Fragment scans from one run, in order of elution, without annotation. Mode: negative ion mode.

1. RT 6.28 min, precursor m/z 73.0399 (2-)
(73.0285; 100)

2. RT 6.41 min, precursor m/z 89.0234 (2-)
(56.5950; 1) (58.9422; 2) (63.1001; 2) (73.3296; 2) (73.4845; 2) (76.5511; 2) (77.9506; 2) (79.9904; 2) (80.0125; 2) (83.6896; 2) (83.6950; 2) (83.8160; 2) (86.3735; 3) (89.0234; 100) (91.8204; 2) (107.8896; 2)

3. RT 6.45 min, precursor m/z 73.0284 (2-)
(73.0285; 100)

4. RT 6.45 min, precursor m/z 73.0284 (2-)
(73.0285; 100)

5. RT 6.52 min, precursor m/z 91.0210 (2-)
(59.0126; 3) (59.9662; 10) (74.9898; 100) (75.9612; 5) (91.0211; 16) (93.0004; 69)

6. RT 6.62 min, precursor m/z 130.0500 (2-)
(70.6965; 2) (77.9415; 2) (79.7983; 3) (79.8033; 3) (83.3994; 2) (83.5684; 2) (87.3004; 2) (88.0394; 100) (100.9220; 2) (101.0473; 2) (107.8792; 2) (121.7840; 3) (130.0495; 13) (133.3459; 3) (137.3155; 2)

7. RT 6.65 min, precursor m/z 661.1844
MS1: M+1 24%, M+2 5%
(57.0335; 11) (59.0128; 33) (65.0022; 12) (73.0282; 1) (83.0128; 27) (85.0282; 4) (87.0076; 6) (91.0390; 3) (101.0234; 2) (111.0079; 46) (112.9871; 14) (117.0181; 3) (136.9873; 9) (175.0608; 16) (187.0245; 6) (203.0559; 6) (205.0354; 8) (229.0357; 64) (247.0466; 2) (271.0485; 2) (279.0730; 25) (321.0837; 6) (339.0944; 2) (661.1852; 100)

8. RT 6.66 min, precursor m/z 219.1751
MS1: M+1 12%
(88.0390; 1) (219.1754; 100)

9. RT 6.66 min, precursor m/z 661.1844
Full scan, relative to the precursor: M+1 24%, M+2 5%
(57.0335; 10) (59.0127; 30) (65.0021; 11) (67.0177; 1) (73.0283; 2) (83.0128; 22) (85.0283; 3) (87.0078; 5) (91.0389; 1) (111.0078; 45) (112.9871; 11) (136.9873; 9) (175.0608; 18) (187.0242; 7) (203.0552; 6) (205.0356; 8) (229.0355; 57) (271.0474; 2) (279.0726; 26) (300.3738; 3) (321.0833; 7) (661.1846; 100)

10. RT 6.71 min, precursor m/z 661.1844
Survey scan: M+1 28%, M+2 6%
(57.0335; 10) (59.0128; 33) (65.0023; 10) (67.0179; 2) (73.0282; 2) (83.0128; 24) (85.0282; 2) (87.0077; 6) (91.0390; 2) (101.0232; 2) (111.0079; 49) (112.9872; 12) (136.9873; 10) (175.0607; 19) (187.0245; 6) (203.0556; 6) (205.0355; 9) (229.0356; 64) (271.0470; 2) (279.0726; 29) (321.0840; 7) (339.0951; 2) (661.1851; 100)

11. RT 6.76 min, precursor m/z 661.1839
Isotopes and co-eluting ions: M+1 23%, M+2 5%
(57.0335; 11) (59.0128; 34) (65.0022; 13) (83.0128; 26) (85.0281; 3) (87.0075; 6) (91.0391; 2) (101.0232; 3) (111.0078; 50) (112.9870; 13) (117.0180; 2) (136.9871; 11) (175.0607; 19) (187.0249; 8) (203.0563; 7) (205.0351; 9) (229.0356; 65) (247.0465; 2) (271.0473; 3) (279.0725; 26) (321.0841; 7) (339.0942; 2) (661.1848; 100)

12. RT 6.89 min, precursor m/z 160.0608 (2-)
(58.0288; 12) (70.0288; 14) (72.0440; 6) (74.0237; 100) (84.0445; 7) (88.0395; 16) (98.0239; 28) (98.0603; 8) (114.0548; 4) (116.0345; 35) (116.0492; 13) (118.0494; 5) (130.0503; 14) (160.0610; 45)

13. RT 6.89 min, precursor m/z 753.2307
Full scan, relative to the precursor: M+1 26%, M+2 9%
(57.0336; 4) (59.0128; 12) (65.0023; 4) (83.0129; 11) (111.0078; 15) (112.9870; 3) (136.9872; 4) (175.0609; 15) (203.0555; 6) (205.0352; 4) (229.0356; 44) (339.0938; 100)

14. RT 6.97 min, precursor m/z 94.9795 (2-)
(76.9690; 100) (94.9796; 39)

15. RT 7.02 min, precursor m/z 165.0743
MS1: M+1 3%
(59.0127; 5) (72.0081; 19) (73.0115; 5) (91.0390; 15) (119.0492; 2) (121.0649; 2) (147.0445; 5) (148.0478; 99) (149.0086; 3) (165.0747; 100)

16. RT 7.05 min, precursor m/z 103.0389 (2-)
(59.0128; 100) (103.0391; 26)

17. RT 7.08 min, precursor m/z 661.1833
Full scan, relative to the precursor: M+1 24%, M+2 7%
(57.0335; 10) (59.0128; 33) (65.0022; 11) (67.0175; 2) (73.0282; 3) (83.0129; 25) (85.0281; 3) (87.0078; 8) (91.0387; 3) (101.0229; 3) (111.0079; 48) (112.9871; 11) (117.0182; 3) (136.9871; 8) (175.0609; 18) (187.0248; 7) (203.0561; 6) (205.0352; 8) (229.0355; 59) (271.0458; 3) (279.0727; 27) (321.0831; 7) (339.0953; 2) (661.1848; 100)

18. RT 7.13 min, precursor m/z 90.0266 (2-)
(67.8069; 3) (73.9904; 4) (74.1185; 4) (77.2636; 4) (77.4015; 3) (77.4534; 3) (77.5457; 4) (77.8315; 3) (77.9439; 4) (80.6462; 3) (84.4642; 3) (84.8226; 3) (86.3661; 3) (88.3586; 3) (90.0268; 100) (96.2246; 4) (101.2015; 4) (102.3414; 3) (107.8806; 4)

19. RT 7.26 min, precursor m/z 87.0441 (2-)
(66.9973; 1) (73.2682; 1) (73.2735; 2) (73.2865; 2) (76.4802; 2) (76.4921; 2) (76.5057; 2) (77.9453; 2) (79.7137; 2) (79.9474; 2) (83.5158; 2) (83.6210; 2) (87.0441; 100) (91.7431; 2) (96.2766; 2) (96.9833; 1)

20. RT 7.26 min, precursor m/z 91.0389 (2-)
(59.0127; 33) (59.9661; 11) (72.9918; 2) (74.9897; 100) (75.9611; 5) (93.0003; 75)

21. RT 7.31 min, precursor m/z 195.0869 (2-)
(55.0176; 3) (57.0333; 2) (59.0127; 40) (69.0333; 3) (71.0128; 52) (73.0284; 7) (83.0127; 4) (85.0284; 6) (87.0077; 4) (87.0438; 2) (88.0152; 3) (89.0234; 25) (97.0283; 6) (101.0234; 28) (103.0388; 3) (115.0392; 3) (117.0545; 2) (119.0339; 2) (127.0387; 1) (129.0551; 4) (133.0498; 2) (145.0502; 3) (163.0612; 4) (177.0763; 8) (195.0871; 100)

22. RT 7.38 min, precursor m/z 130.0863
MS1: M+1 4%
(58.9385; 1) (84.0807; 1) (130.0865; 100)

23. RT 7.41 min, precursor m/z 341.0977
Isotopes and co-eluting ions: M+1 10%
(57.0335; 14) (59.0128; 36) (61.0168; 7) (65.0019; 7) (83.0128; 25) (84.0160; 3) (85.0166; 7) (85.0281; 2) (111.0078; 41) (112.0114; 9) (112.9873; 9) (113.0117; 11) (114.9913; 3) (136.9868; 5) (175.0605; 20) (176.0638; 8) (177.0654; 19) (203.0559; 7) (204.0590; 2) (205.0352; 6) (205.0606; 9) (206.0384; 3) (207.0404; 9) (229.0354; 49) (230.0391; 16) (231.0402; 100) (249.0517; 8) (341.0988; 92)

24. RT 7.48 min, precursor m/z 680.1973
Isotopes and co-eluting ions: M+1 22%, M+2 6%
(57.0335; 8) (59.0128; 23) (65.0023; 8) (83.0128; 20) (84.0160; 4) (111.0079; 24) (112.0110; 7) (112.9865; 6) (136.9872; 6) (175.0607; 20) (176.0643; 8) (203.0563; 8) (204.0592; 4) (205.0353; 6) (229.0356; 62) (230.0390; 40) (247.0468; 3) (339.0940; 100) (340.0975; 98)

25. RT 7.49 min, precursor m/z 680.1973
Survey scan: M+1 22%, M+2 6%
(57.0336; 8) (59.0128; 24) (65.0022; 8) (83.0127; 19) (84.0156; 5) (111.0078; 27) (112.0105; 6) (112.9875; 6) (136.9872; 6) (175.0607; 19) (176.0645; 10) (203.0565; 8) (205.0356; 7) (229.0354; 57) (230.0386; 36) (339.0938; 100) (340.0972; 90)

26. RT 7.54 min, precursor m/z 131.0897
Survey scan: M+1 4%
(58.9427; 1) (70.9307; 1) (70.9493; 1) (71.0702; 1) (74.0152; 1) (74.1047; 1) (85.0647; 1) (108.0452; 1) (131.0902; 100)

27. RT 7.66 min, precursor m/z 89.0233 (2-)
(70.7042; 1) (71.0126; 3) (72.9919; 1) (73.9674; 1) (77.1616; 1) (77.2165; 1) (77.2209; 1) (80.6894; 1) (84.4016; 1) (87.0074; 2) (89.0234; 100) (97.2040; 1)

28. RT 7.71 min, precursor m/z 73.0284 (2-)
(73.0285; 100)

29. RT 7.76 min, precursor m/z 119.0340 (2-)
(59.0125; 78) (71.1279; 46) (71.1738; 47) (72.9918; 63) (74.2872; 44) (75.0076; 50) (77.2144; 43) (77.2695; 49) (77.3896; 49) (77.5758; 58) (77.9503; 56) (80.8241; 44) (80.9263; 51) (86.3708; 60) (96.2335; 62) (107.8874; 57) (113.5043; 50) (119.0338; 100) (128.4315; 45) (130.6315; 40) (133.6679; 43)

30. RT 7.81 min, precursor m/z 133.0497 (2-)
(57.0335; 16) (69.0334; 5) (85.0289; 5) (87.0442; 65) (131.0341; 3) (133.0499; 100)

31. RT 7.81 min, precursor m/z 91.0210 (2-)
(59.0125; 4) (59.9663; 9) (74.9897; 100) (75.9609; 4) (91.0211; 17) (93.0004; 68)

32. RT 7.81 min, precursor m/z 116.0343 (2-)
(58.9416; 3) (70.7258; 3) (70.9138; 3) (72.0440; 11) (74.0237; 100) (80.4666; 4) (84.0413; 4) (84.1664; 3) (84.3142; 3) (86.3745; 3) (101.0214; 3) (107.8885; 3) (116.0341; 12) (121.7935; 3) (133.1676; 4)

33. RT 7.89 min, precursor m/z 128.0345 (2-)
(52.5252; 2) (58.9369; 3) (70.8039; 2) (70.9420; 3) (73.8448; 2) (73.9972; 3) (77.1792; 3) (77.2239; 3) (77.2493; 3) (80.6983; 3) (84.1991; 3) (84.3566; 3) (84.4261; 3) (84.4315; 3) (84.5164; 3) (86.3652; 4) (88.2181; 3) (88.3784; 3) (88.4040; 2) (92.6367; 3) (96.2265; 4) (97.2462; 2) (107.8782; 2) (119.3888; 3) (128.0345; 100) (133.2198; 4) (133.2307; 4)

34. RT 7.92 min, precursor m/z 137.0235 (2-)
(93.0336; 100) (137.0237; 26)

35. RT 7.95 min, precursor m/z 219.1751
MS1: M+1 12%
(58.9400; 1) (72.9936; 1) (77.9488; 1) (181.2056; 1) (183.8244; 1) (194.7774; 1) (219.1755; 100)

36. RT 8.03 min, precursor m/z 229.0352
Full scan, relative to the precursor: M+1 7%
(59.0128; 5) (65.0022; 47) (67.0177; 2) (111.0078; 100) (136.9873; 75) (154.9980; 6) (229.0355; 85)

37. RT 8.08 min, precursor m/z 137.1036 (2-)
(54.1312; 1) (58.9407; 2) (59.9791; 1) (62.9459; 1) (66.1751; 1) (70.7022; 1) (71.0645; 1) (71.1007; 1) (74.1748; 1) (74.1797; 1) (77.2806; 1) (77.3232; 1) (77.3711; 2) (77.4063; 1) (77.4375; 1) (77.9489; 1) (84.6806; 1) (86.3703; 1) (93.0336; 45) (107.8879; 2) (121.7949; 2) (133.4383; 2) (137.1038; 100) (155.2486; 1) (155.6407; 2) (155.6588; 1)

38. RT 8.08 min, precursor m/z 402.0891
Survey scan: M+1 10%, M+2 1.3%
(57.0333; 3) (59.0125; 2) (61.9873; 13) (65.0021; 3) (77.9531; 2) (83.0130; 12) (111.0079; 21) (136.9870; 7) (175.0603; 7) (203.0552; 2) (229.0355; 100) (247.0462; 14) (339.0938; 32)

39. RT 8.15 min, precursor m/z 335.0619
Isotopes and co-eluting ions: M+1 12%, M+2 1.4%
(59.0124; 4) (71.0129; 5) (73.0282; 3) (85.0285; 5) (87.0077; 13) (109.0285; 2) (113.0229; 1) (115.0025; 4) (121.0283; 2) (127.0391; 1) (135.0287; 1) (139.0391; 9) (141.0545; 1) (145.0139; 1) (151.0389; 1) (157.0138; 1) (157.0499; 4) (165.0188; 15) (169.0500; 6) (175.0243; 50) (255.0514; 1) (300.3232; 2) (335.0625; 100)

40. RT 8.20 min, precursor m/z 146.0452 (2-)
(58.9409; 7) (70.0285; 19) (70.8242; 4) (72.0442; 5) (73.7985; 4) (74.0238; 100) (77.0074; 5) (77.9487; 5) (84.0445; 45) (84.2755; 6) (84.2812; 6) (84.2948; 5) (84.3476; 5) (88.4036; 6) (92.2290; 4) (96.2345; 6) (97.0538; 5) (98.0234; 26) (104.0342; 9) (104.5786; 5) (107.3310; 5) (107.8849; 4) (116.0346; 61) (118.9091; 5) (121.7979; 8) (133.3595; 6) (146.0450; 45) (155.5596; 5)

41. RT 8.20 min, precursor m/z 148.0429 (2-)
(56.5942; 6) (57.8074; 6) (70.1956; 7) (73.1421; 7) (76.4837; 7) (76.5858; 8) (80.0161; 9) (80.1123; 8) (80.1375; 8) (83.6291; 8) (83.6889; 9) (83.7067; 6) (83.7973; 10) (86.3733; 8) (87.7145; 7) (87.7426; 8) (91.9735; 10) (96.9567; 8) (100.0391; 33) (133.4877; 9) (148.0428; 100) (155.7024; 7)

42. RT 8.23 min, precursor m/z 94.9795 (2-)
(76.9690; 100) (94.9796; 41)

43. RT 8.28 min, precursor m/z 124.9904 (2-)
(79.9563; 53) (94.9799; 28) (106.9799; 8) (122.9749; 2) (124.9906; 100)

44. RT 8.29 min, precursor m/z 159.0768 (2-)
(70.0285; 1) (72.0445; 1) (87.0553; 5) (88.0394; 40) (98.0604; 3) (115.0867; 28) (159.0770; 100)

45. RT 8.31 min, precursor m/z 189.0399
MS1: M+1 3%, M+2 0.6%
(88.0394; 5) (97.9993; 2) (99.0077; 16) (99.0802; 3) (129.0185; 100) (129.0544; 11) (145.0611; 22) (174.0166; 25) (189.0403; 49)

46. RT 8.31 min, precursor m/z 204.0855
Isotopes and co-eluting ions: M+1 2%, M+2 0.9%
(72.0080; 10) (73.9977; 1) (74.0236; 11) (75.0272; 1) (77.9485; 1) (88.1046; 1) (112.0113; 1) (116.0497; 17) (117.0531; 44) (133.1224; 1) (142.0659; 2) (143.0692; 13) (159.0796; 1) (160.0960; 17) (187.0593; 2) (204.0858; 100)

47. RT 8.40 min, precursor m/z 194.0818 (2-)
(72.0080; 21) (83.5670; 1) (132.0798; 3) (133.0648; 7) (177.0554; 66) (194.0821; 100)

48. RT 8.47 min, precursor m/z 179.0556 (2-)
(59.0125; 4) (70.7049; 1) (71.0126; 2) (72.9919; 2) (73.0282; 4) (75.0077; 35) (76.4864; 1) (76.4911; 2) (77.9504; 1) (79.9295; 1) (79.9563; 1) (83.5277; 1) (83.6006; 1) (83.6057; 2) (83.6343; 1) (86.3747; 1) (87.0077; 1) (87.3792; 1) (87.5414; 1) (89.0233; 3) (91.7619; 1) (96.2356; 1) (101.0231; 1) (133.5545; 1) (143.0337; 6) (161.0453; 11) (179.0558; 100) (184.0551; 1)

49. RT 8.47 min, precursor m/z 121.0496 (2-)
(54.1311; 4) (59.0128; 49) (67.2653; 4) (70.7019; 6) (71.0128; 100) (76.9366; 5) (77.9451; 4) (77.9499; 6) (88.1022; 4) (89.0236; 27) (93.0329; 16) (101.0232; 9) (117.8496; 4) (121.0489; 7) (127.2278; 4) (133.2050; 5)

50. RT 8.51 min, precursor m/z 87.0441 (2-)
(54.1323; 3) (57.8470; 3) (62.5566; 3) (63.7201; 2) (65.4758; 3) (70.6533; 4) (73.4833; 3) (73.6934; 4) (76.9093; 4) (77.0064; 4) (83.8660; 3) (84.0097; 3) (84.2021; 3) (84.2079; 3) (87.0442; 100) (101.0499; 3)

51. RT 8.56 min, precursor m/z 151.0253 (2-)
(108.0194; 24) (126.0298; 2) (151.0255; 100)

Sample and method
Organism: Homo sapiens
Mass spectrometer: Thermo Q Exactive HF hybrid Orbitrap
Preparation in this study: Stool polar metabolite extraction at 10 mg/mL; HILIC (SeQuant ZIC-pHILIC) LC-MS/MS on Thermo Q Exactive HF with data-dependent acquisition.
Material: feces
Time: infancy
Clinical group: not peanut allergic (tolerant)
Sample: chromatography: HILIC; SeQuant ZIC-pHILIC (150 x 2.1 mm,5um); allergic infant: Tolerant infant
Dataset: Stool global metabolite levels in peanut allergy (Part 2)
